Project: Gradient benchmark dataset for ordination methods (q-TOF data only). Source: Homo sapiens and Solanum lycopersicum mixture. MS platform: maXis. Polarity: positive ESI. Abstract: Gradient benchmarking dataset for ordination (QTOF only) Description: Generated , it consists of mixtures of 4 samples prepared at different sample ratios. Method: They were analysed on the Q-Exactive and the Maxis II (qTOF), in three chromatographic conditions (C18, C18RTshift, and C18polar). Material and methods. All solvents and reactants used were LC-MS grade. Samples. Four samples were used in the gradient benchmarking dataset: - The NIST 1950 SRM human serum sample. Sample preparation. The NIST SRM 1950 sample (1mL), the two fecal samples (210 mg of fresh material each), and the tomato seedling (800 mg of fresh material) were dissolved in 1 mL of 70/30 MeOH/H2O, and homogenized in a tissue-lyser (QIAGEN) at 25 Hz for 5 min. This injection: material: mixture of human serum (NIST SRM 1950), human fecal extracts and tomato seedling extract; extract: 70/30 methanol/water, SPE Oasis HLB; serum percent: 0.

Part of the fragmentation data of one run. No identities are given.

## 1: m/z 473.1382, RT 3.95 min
m/z=95.086 | rel=20
m/z=107.084 | rel=33
m/z=109.099 | rel=23
m/z=119.087 | rel=21
m/z=121.101 | rel=23
m/z=123.080 | rel=19
m/z=123.116 | rel=28
m/z=133.101 | rel=24
m/z=135.114 | rel=24
m/z=145.099 | rel=38
m/z=147.114 | rel=25
m/z=159.116 | rel=43
m/z=161.133 | rel=25
m/z=173.132 | rel=23
m/z=175.142 | rel=32
m/z=177.163 | rel=24
m/z=185.128 | rel=27
m/z=187.145 | rel=46
m/z=201.162 | rel=88
m/z=205.158 | rel=100
m/z=206.163 | rel=31
m/z=215.180 | rel=26

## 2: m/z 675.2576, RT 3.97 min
m/z=148.125 | rel=1
m/z=310.178 | rel=1
m/z=499.195 | rel=2
m/z=555.144 | rel=2
m/z=555.183 | rel=4
m/z=557.196 | rel=2
m/z=573.188 | rel=2
m/z=573.227 | rel=4
m/z=574.191 | rel=3
m/z=617.229 | rel=3
m/z=625.255 | rel=1
m/z=643.239 | rel=2
m/z=644.244 | rel=5
m/z=645.213 | rel=4
m/z=645.253 | rel=4
m/z=646.245 | rel=2
m/z=657.253 | rel=2
m/z=660.170 | rel=2
m/z=660.241 | rel=15
m/z=661.248 | rel=8
m/z=662.255 | rel=4
m/z=675.267 | rel=100

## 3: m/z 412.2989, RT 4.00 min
m/z=91.053 | rel=100
m/z=95.085 | rel=46
m/z=109.102 | rel=40
m/z=119.085 | rel=43
m/z=133.097 | rel=37
m/z=147.117 | rel=42
m/z=149.101 | rel=28
m/z=159.115 | rel=29
m/z=161.133 | rel=37
m/z=189.123 | rel=34
m/z=189.160 | rel=43
m/z=191.180 | rel=28
m/z=217.136 | rel=36
m/z=221.162 | rel=28
m/z=234.220 | rel=82
m/z=239.180 | rel=44
m/z=251.176 | rel=26
m/z=268.183 | rel=28
m/z=285.185 | rel=39
m/z=334.283 | rel=69
m/z=397.307 | rel=31
m/z=410.289 | rel=28

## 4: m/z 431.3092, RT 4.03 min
m/z=109.101 | rel=8
m/z=133.064 | rel=69
m/z=145.100 | rel=13
m/z=147.114 | rel=14
m/z=159.116 | rel=29
m/z=161.131 | rel=10
m/z=171.116 | rel=10
m/z=173.131 | rel=21
m/z=197.132 | rel=9
m/z=199.149 | rel=12
m/z=211.148 | rel=9
m/z=213.159 | rel=10
m/z=253.195 | rel=57
m/z=254.200 | rel=18
m/z=255.205 | rel=14
m/z=271.206 | rel=100
m/z=272.208 | rel=31
m/z=273.218 | rel=12
m/z=281.225 | rel=15
m/z=289.216 | rel=35
m/z=299.239 | rel=16
m/z=413.310 | rel=15

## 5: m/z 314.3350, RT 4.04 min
m/z=109.102 | rel=10
m/z=123.117 | rel=9
m/z=140.075 | rel=9
m/z=145.103 | rel=12
m/z=154.127 | rel=9
m/z=156.173 | rel=25
m/z=172.167 | rel=14
m/z=174.184 | rel=48
m/z=175.185 | rel=10
m/z=176.987 | rel=9
m/z=177.160 | rel=10
m/z=184.204 | rel=18
m/z=186.222 | rel=100
m/z=187.029 | rel=13
m/z=187.223 | rel=10
m/z=197.139 | rel=10
m/z=209.098 | rel=9
m/z=215.039 | rel=10
m/z=253.197 | rel=15
m/z=259.100 | rel=10

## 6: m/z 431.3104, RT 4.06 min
m/z=133.064 | rel=100
m/z=133.100 | rel=7
m/z=147.117 | rel=13
m/z=157.100 | rel=11
m/z=159.115 | rel=16
m/z=161.132 | rel=16
m/z=171.115 | rel=9
m/z=173.133 | rel=18
m/z=175.105 | rel=10
m/z=185.134 | rel=8
m/z=253.195 | rel=28
m/z=254.199 | rel=10
m/z=255.209 | rel=9
m/z=271.205 | rel=77
m/z=272.210 | rel=18
m/z=273.218 | rel=10
m/z=281.230 | rel=9
m/z=289.215 | rel=16
m/z=299.235 | rel=11
m/z=315.236 | rel=9
m/z=395.295 | rel=15
m/z=413.307 | rel=11

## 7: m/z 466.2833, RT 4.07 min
m/z=97.096 | rel=4
m/z=102.036 | rel=4
m/z=104.084 | rel=6
m/z=104.105 | rel=11
m/z=113.059 | rel=7
m/z=121.065 | rel=5
m/z=122.071 | rel=6
m/z=145.098 | rel=4
m/z=151.073 | rel=4
m/z=176.995 | rel=5
m/z=180.102 | rel=5
m/z=181.027 | rel=5
m/z=184.072 | rel=100
m/z=185.055 | rel=4
m/z=185.076 | rel=7
m/z=193.084 | rel=5
m/z=249.154 | rel=5
m/z=256.125 | rel=5
m/z=256.217 | rel=4
m/z=265.077 | rel=5
m/z=283.231 | rel=7
m/z=321.069 | rel=5

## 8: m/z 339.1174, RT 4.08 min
m/z=91.056 | rel=4
m/z=117.033 | rel=6
m/z=119.049 | rel=17
m/z=131.045 | rel=6
m/z=136.053 | rel=8
m/z=137.058 | rel=7
m/z=145.028 | rel=45
m/z=145.101 | rel=4
m/z=146.031 | rel=8
m/z=147.044 | rel=100
m/z=148.050 | rel=5
m/z=149.060 | rel=12
m/z=159.123 | rel=4
m/z=161.055 | rel=5
m/z=177.055 | rel=55
m/z=178.060 | rel=10
m/z=195.081 | rel=20
m/z=219.063 | rel=5
m/z=223.076 | rel=44
m/z=224.084 | rel=6
m/z=255.101 | rel=26
m/z=337.158 | rel=4

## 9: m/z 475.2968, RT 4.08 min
m/z=95.087 | rel=3
m/z=105.060 | rel=4
m/z=119.084 | rel=8
m/z=133.099 | rel=5
m/z=147.112 | rel=7
m/z=151.073 | rel=3
m/z=159.119 | rel=4
m/z=166.090 | rel=3
m/z=173.131 | rel=3
m/z=185.130 | rel=3
m/z=187.146 | rel=17
m/z=189.164 | rel=4
m/z=191.114 | rel=4
m/z=191.144 | rel=7
m/z=199.146 | rel=4
m/z=201.165 | rel=10
m/z=205.162 | rel=3
m/z=206.160 | rel=4
m/z=281.229 | rel=4
m/z=393.314 | rel=7
m/z=473.353 | rel=3
m/z=475.304 | rel=100

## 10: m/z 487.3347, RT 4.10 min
m/z=107.084 | rel=24
m/z=123.119 | rel=13
m/z=131.085 | rel=19
m/z=133.101 | rel=14
m/z=145.102 | rel=19
m/z=147.117 | rel=13
m/z=159.116 | rel=23
m/z=160.042 | rel=14
m/z=161.129 | rel=15
m/z=173.132 | rel=25
m/z=175.149 | rel=24
m/z=178.047 | rel=50
m/z=185.131 | rel=19
m/z=187.146 | rel=20
m/z=196.060 | rel=100
m/z=201.161 | rel=15
m/z=203.142 | rel=18
m/z=213.160 | rel=13
m/z=372.257 | rel=11
m/z=423.315 | rel=13
m/z=454.286 | rel=17
m/z=472.307 | rel=56

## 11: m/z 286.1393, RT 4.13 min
m/z=115.053 | rel=19
m/z=135.043 | rel=23
m/z=143.048 | rel=20
m/z=151.098 | rel=2
m/z=159.044 | rel=5
m/z=171.044 | rel=20
m/z=172.048 | rel=3
m/z=173.059 | rel=8
m/z=201.054 | rel=100
m/z=202.058 | rel=14
m/z=286.143 | rel=8

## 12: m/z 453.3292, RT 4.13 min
m/z=105.069 | rel=20
m/z=107.083 | rel=21
m/z=109.101 | rel=29
m/z=119.084 | rel=35
m/z=121.101 | rel=17
m/z=135.117 | rel=18
m/z=145.101 | rel=24
m/z=147.114 | rel=19
m/z=159.115 | rel=51
m/z=161.130 | rel=20
m/z=173.134 | rel=27
m/z=175.147 | rel=25
m/z=187.147 | rel=30
m/z=189.162 | rel=82
m/z=191.176 | rel=14
m/z=201.163 | rel=100
m/z=203.180 | rel=15
m/z=213.163 | rel=46
m/z=215.181 | rel=51
m/z=219.174 | rel=49
m/z=247.170 | rel=21
m/z=407.333 | rel=34
